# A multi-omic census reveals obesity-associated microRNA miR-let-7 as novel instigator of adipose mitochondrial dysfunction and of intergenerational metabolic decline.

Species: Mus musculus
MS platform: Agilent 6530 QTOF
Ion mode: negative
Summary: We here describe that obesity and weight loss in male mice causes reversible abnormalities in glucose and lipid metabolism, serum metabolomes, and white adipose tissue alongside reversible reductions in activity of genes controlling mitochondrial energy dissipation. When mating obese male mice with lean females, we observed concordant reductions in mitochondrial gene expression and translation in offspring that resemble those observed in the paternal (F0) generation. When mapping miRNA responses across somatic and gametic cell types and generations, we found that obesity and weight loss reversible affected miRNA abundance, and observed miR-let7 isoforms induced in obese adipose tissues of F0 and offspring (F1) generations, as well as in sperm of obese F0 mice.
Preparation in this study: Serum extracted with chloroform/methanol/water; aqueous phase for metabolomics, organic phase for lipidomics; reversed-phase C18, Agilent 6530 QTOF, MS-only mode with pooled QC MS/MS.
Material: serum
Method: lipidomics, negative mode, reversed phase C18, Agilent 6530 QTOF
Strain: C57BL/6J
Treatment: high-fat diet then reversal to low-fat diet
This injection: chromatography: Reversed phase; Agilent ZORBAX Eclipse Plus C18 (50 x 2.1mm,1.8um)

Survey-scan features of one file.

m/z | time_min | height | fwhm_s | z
696.645 | 8.17 | 6.8e3 | 12 | -
694.635 | 8.19 | 3.7e4 | 7 | 1
634.614 | 8.19 | 5.5e3 | 7 | 1
1012.774 | 8.19 | 4.5e3 | 7 | 1
670.591 | 8.20 | 1.1e4 | 8 | 1
697.621 | 8.20 | 6.3e3 | 8 | 1
748.608 | 8.20 | 4.9e3 | 8 | 1
988.773 | 8.23 | 4.2e3 | 7 | 1
736.680 | 8.34 | 3.6e3 | 10 | -
711.661 | 8.40 | 4.2e3 | 4 | -
708.651 | 8.50 | 1.0e5 | 7 | 1
738.662 | 8.50 | 5.9e3 | 8 | 1
684.606 | 8.51 | 2.9e4 | 7 | 1
648.630 | 8.51 | 1.4e4 | 7 | 1
762.622 | 8.51 | 1.1e4 | 8 | 1
711.632 | 8.52 | 1.4e4 | 6 | 1
724.680 | 8.69 | 4.1e3 | 8 | 1
738.697 | 8.96 | 5.2e3 | 9 | 1
321.002 | 11.14 | 3.6e3 | 57 | -
141.116 | 11.19 | 3.5e4 | 8 | -
277.185 | 11.20 | 3.9e3 | 46 | 1
300.012 | 11.20 | 3.9e3 | 286 | -
305.217 | 11.26 | 6.0e3 | 15 | -
265.149 | 11.28 | 5.1e3 | 54 | -
141.116 | 11.96 | 3.4e4 | 4 | -
321.003 | 12.24 | 3.6e3 | 139 | -
288.015 | 12.49 | 3.7e3 | 12 | -
141.116 | 12.56 | 3.6e4 | 28 | -
288.014 | 12.84 | 4.1e3 | 20 | -
141.116 | 13.11 | 3.6e4 | 12 | -
288.018 | 13.20 | 4.9e3 | 7 | -
141.116 | 13.21 | 3.5e4 | 4 | 1
288.013 | 13.37 | 5.2e3 | 22 | -
288.013 | 13.74 | 5.8e3 | 30 | -
447.024 | 14.32 | 3.7e3 | 5 | -
